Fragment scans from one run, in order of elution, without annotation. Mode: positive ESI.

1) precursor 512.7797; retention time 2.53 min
intermediate (10–30 %):
512.7812; 493.2504; 480.7393; 480.2208; 380.2295; 227.1057; 186.0789; 147.0757; 129.1019
dominant (> 30 %):
244.1284

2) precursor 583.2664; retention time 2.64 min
intermediate (10–30 %):
529.2320; 512.2042; 508.2480; 381.2007; 380.1953; 245.1322; 155.0836; 147.0747; 127.0831
dominant (> 30 %):
244.1304

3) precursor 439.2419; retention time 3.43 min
intermediate (10–30 %):
372.7306; 266.1504
dominant (> 30 %):
386.7311; 368.2048; 338.1990; 330.6830; 279.1339; 276.1733; 233.1298; 195.1100

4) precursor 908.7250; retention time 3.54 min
intermediate (10–30 %):
604.2148; 598.8250; 592.2396; 582.2631; 350.1186; 219.0607; 211.0473; 204.1054; 126.0601
dominant (> 30 %):
203.1024

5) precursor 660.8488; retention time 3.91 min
intermediate (10–30 %):
570.2955; 473.2388; 472.2576
dominant (> 30 %):
458.2410; 430.2461; 423.7285; 376.1892; 375.7048; 279.1311; 136.0733

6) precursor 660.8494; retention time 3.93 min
intermediate (10–30 %):
460.2498; 459.2398
dominant (> 30 %):
473.2363; 458.2384; 430.2473; 423.7276; 376.1911; 359.1687; 331.1737; 279.1311

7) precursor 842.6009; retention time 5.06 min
intermediate (10–30 %):
733.8887; 733.3552; 712.8834; 377.2462; 201.1200; 183.0892; 162.0486; 135.0198
dominant (> 30 %):
136.0752; 120.0827

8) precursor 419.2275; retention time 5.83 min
minor (≤ 10 %):
337.1041; 259.1484; 246.0935; 207.0426; 190.0372; 120.0892; 102.0616; 59.9057
intermediate (10–30 %):
245.0930
dominant (> 30 %):
189.0303

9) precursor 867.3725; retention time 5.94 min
intermediate (10–30 %):
762.0446; 647.1758; 440.4078; 438.1937; 437.1895; 346.1765; 136.0798; 84.0460
dominant (> 30 %):
454.1772; 453.1671

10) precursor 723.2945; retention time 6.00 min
intermediate (10–30 %):
413.0622; 411.1897; 410.1765; 288.1421; 249.0910; 83.0594
dominant (> 30 %):
437.1901; 409.1754; 338.1099; 337.1024

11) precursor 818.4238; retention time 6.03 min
intermediate (10–30 %):
438.2007; 415.2110; 409.1787; 388.1948; 331.1274; 184.0741; 135.0810; 119.0870
dominant (> 30 %):
437.1939; 387.1919

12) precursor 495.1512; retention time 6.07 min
intermediate (10–30 %):
492.2483; 438.1944; 413.1992; 322.0061; 303.1196; 266.9765; 242.9329; 199.1064; 124.9875
dominant (> 30 %):
437.1956

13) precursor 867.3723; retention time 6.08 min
minor (≤ 10 %):
559.1227; 455.1716; 454.6802; 439.1985; 438.2044; 315.0101; 101.0739
intermediate (10–30 %):
437.1907
dominant (> 30 %):
454.1713; 453.1670

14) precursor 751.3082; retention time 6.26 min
minor (≤ 10 %):
436.9360; 339.1132; 186.0141; 116.0570; 86.0978
intermediate (10–30 %):
439.1986; 438.2000; 338.1040
dominant (> 30 %):
437.1943; 337.1059

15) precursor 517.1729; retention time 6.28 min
minor (≤ 10 %):
369.1854; 333.0362; 321.9672; 259.1198; 219.0424; 132.9833; 107.0885; 104.0677; 83.0485
dominant (> 30 %):
517.1732

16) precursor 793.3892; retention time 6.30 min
intermediate (10–30 %):
561.2967; 439.2089; 357.1952; 256.1650; 238.0929; 199.1850; 184.0776; 98.0197
dominant (> 30 %):
438.1952; 437.1926

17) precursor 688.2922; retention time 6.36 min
minor (≤ 10 %):
327.2029; 278.1888; 272.1102; 259.0972; 249.0281; 238.9525
intermediate (10–30 %):
438.1955; 437.2314; 272.2941
dominant (> 30 %):
437.1933

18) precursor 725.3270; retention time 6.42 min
intermediate (10–30 %):
599.9758; 439.1991; 380.1781; 312.1270; 303.1146; 246.0163; 121.0870
dominant (> 30 %):
438.1917; 437.1924; 311.1295

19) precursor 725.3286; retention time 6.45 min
minor (≤ 10 %):
338.1124; 309.1213; 285.2407
intermediate (10–30 %):
355.2219; 329.1295; 312.1203; 303.1529
dominant (> 30 %):
438.1961; 437.1924; 311.1264

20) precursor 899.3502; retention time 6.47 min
intermediate (10–30 %):
489.1306; 487.1075; 440.0783; 437.2635; 355.0571; 287.1239; 136.0747
dominant (> 30 %):
485.1394; 438.1951; 437.1927

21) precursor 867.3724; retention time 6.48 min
intermediate (10–30 %):
623.3229; 507.2509; 453.2196; 451.0889; 437.1945
dominant (> 30 %):
454.1669; 453.1637; 452.2137; 451.2091; 438.1931

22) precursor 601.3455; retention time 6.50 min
minor (≤ 10 %):
582.1145; 245.0819; 227.2025; 227.1756; 206.0494; 197.9973; 125.0787
intermediate (10–30 %):
437.1937
dominant (> 30 %):
324.1627; 323.1575

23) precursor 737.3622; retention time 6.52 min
minor (≤ 10 %):
675.2626; 438.2019; 325.1945; 323.2018; 322.2809; 226.2326; 221.1339
intermediate (10–30 %):
324.1605
dominant (> 30 %):
437.1881; 323.1596

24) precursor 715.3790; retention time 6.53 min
minor (≤ 10 %):
557.2160; 437.2918; 377.1763; 299.1682; 233.1376; 227.1964
intermediate (10–30 %):
439.1970; 303.1248
dominant (> 30 %):
438.1944; 437.1940

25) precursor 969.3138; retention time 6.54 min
intermediate (10–30 %):
551.1138; 436.9518; 418.9002; 289.1314; 242.1559; 229.1242; 145.1013; 142.9480
dominant (> 30 %):
438.1972; 437.1916

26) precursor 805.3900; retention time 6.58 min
minor (≤ 10 %):
559.2550; 335.2019; 261.1686
intermediate (10–30 %):
439.1996; 438.2099; 437.2432; 393.2006; 391.2818; 391.1821
dominant (> 30 %):
437.1917

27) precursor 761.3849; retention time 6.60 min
intermediate (10–30 %):
440.1910; 438.1998; 435.1713; 413.8666; 391.1552; 349.1810; 348.1952; 209.9802
dominant (> 30 %):
437.1935; 347.1827

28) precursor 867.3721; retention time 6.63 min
minor (≤ 10 %):
799.8562; 456.1761; 455.2239; 451.2102; 438.2005; 110.0670
intermediate (10–30 %):
455.1637; 437.1939
dominant (> 30 %):
454.1712; 453.1684

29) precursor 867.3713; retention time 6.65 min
minor (≤ 10 %):
454.2339; 439.1966; 340.0377
intermediate (10–30 %):
455.1688; 451.2233; 445.6588; 438.2006; 437.1921
dominant (> 30 %):
454.1679; 453.1651

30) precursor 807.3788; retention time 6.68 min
intermediate (10–30 %):
570.1052; 438.1953; 391.2069; 391.1283; 344.2405; 243.1066; 217.1379; 119.0873; 86.0940
dominant (> 30 %):
437.1926

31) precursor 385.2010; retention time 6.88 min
intermediate (10–30 %):
233.0376; 173.1780; 151.0738; 136.0891; 134.0689; 91.0551; 79.0561; 52.9461
dominant (> 30 %):
133.0644; 105.0718

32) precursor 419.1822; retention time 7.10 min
intermediate (10–30 %):
341.2670; 321.1374; 305.1707; 284.1406; 245.9074; 146.9887; 140.0858; 134.9944; 133.1048
dominant (> 30 %):
419.1812

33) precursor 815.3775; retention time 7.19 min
minor (≤ 10 %):
421.2461; 176.0674; 150.0979; 138.8949; 119.0837; 104.0635; 52.0588
intermediate (10–30 %):
420.1870
dominant (> 30 %):
419.1790; 184.0746

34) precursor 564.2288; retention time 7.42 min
intermediate (10–30 %):
342.2185; 313.0973; 301.1360; 229.1152; 168.0653; 168.0462; 167.0412; 151.0136
dominant (> 30 %):
562.4028; 561.3969

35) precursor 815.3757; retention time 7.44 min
intermediate (10–30 %):
699.4442; 421.1843; 399.2013; 283.1761; 185.0783; 159.0913; 134.9989
dominant (> 30 %):
420.1845; 419.1818; 184.0736

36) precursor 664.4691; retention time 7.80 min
intermediate (10–30 %):
662.6924; 511.1044; 507.0542; 381.2336; 356.2231; 339.2869; 337.1079; 216.9196; 198.8683
dominant (> 30 %):
664.4645

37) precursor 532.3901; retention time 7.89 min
minor (≤ 10 %):
483.2180; 349.1857; 343.7207; 339.0414; 264.1615; 261.9111; 253.9364; 190.1220; 132.9855
dominant (> 30 %):
532.3900

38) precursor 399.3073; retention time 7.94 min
minor (≤ 10 %):
271.1635; 265.2612; 164.0692
intermediate (10–30 %):
324.3185; 311.2941; 260.9470; 239.8816; 217.1057; 84.0442
dominant (> 30 %):
399.3071

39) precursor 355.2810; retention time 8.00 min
intermediate (10–30 %):
184.1126; 183.0998; 158.1424; 141.0638; 137.0972; 133.0612; 109.0987; 109.0641; 106.0788
dominant (> 30 %):
355.2790

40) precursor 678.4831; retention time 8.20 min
intermediate (10–30 %):
616.9762; 511.8006; 325.1099; 306.9406; 262.1202; 237.9181; 220.9329; 200.8549; 176.0726
dominant (> 30 %):
678.4809

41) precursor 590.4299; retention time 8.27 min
intermediate (10–30 %):
572.2427; 472.8995; 335.0050; 284.1738; 209.1483; 189.1337; 140.0763; 99.0991; 80.9478
dominant (> 30 %):
590.4321

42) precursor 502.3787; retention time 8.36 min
minor (≤ 10 %):
499.1177; 426.9460; 377.0841; 346.4202; 184.8877; 164.9300; 135.0037; 120.9778; 82.9471
dominant (> 30 %):
502.3831

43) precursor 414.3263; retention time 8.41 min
intermediate (10–30 %):
356.6808; 296.1024; 281.1160; 259.8081; 258.2373; 225.1517; 184.8930; 162.0587; 121.0630
dominant (> 30 %):
414.3256

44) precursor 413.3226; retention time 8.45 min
minor (≤ 10 %):
404.9777; 343.1427; 330.2742; 267.3181; 195.0797; 80.9479
intermediate (10–30 %):
345.1082; 225.0684; 135.0037
dominant (> 30 %):
413.3245

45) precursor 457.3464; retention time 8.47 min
intermediate (10–30 %):
374.2709; 343.1936; 323.1843; 195.9938; 184.0775; 162.0484; 138.9073; 135.1190; 134.9989
dominant (> 30 %):
457.3493

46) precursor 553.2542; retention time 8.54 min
minor (≤ 10 %):
550.6210; 490.1688; 419.1830; 226.9179; 162.0500; 120.0888; 119.0836; 118.0742; 87.0465
dominant (> 30 %):
553.2579

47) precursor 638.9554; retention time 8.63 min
intermediate (10–30 %):
582.2410; 563.3563; 525.1903; 465.3431; 315.0099; 313.2132; 233.1739; 199.1203
dominant (> 30 %):
637.3038; 581.2379

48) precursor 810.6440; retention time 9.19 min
intermediate (10–30 %):
492.9153; 384.7584; 381.9832; 365.3075; 340.3167; 207.9983; 196.8690; 185.0842; 168.0784
dominant (> 30 %):
184.0735

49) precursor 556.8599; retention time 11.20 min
dominant (> 30 %):
298.9694; 295.0092; 285.9801; 254.9895; 226.9560; 216.9220; 173.9140; 164.1610; 158.9653; 102.0718

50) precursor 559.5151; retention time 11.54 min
intermediate (10–30 %):
281.9829; 226.9450; 217.9263; 216.9228; 158.9658; 147.0159; 135.0034; 120.9863; 88.0508
dominant (> 30 %):
559.5198

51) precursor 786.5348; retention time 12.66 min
intermediate (10–30 %):
583.0206; 450.9109; 412.8515; 345.0175; 242.9514; 226.9497; 216.9266; 175.9960; 125.0839
dominant (> 30 %):
124.0873

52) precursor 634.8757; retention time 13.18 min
minor (≤ 10 %):
371.1577; 232.9012; 227.9588; 120.0918
intermediate (10–30 %):
362.9286; 320.8647; 216.9229; 183.0840; 158.9662
dominant (> 30 %):
226.9524

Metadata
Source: Homo sapiens
MS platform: maXis
Study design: Cross-sectional and some longitudinal sputum samples from adult patients were profiled by untargeted LC-MS/MS to relate sputum metabolome to disease severity and microbiome. Samples were extracted with ethyl acetate/methanol and with ethanol.
Material: mouth rinse
Method: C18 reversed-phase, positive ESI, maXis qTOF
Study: Cross Sectional CF Sputum Samples
Tags: cystic fibrosis, sputum
Accession: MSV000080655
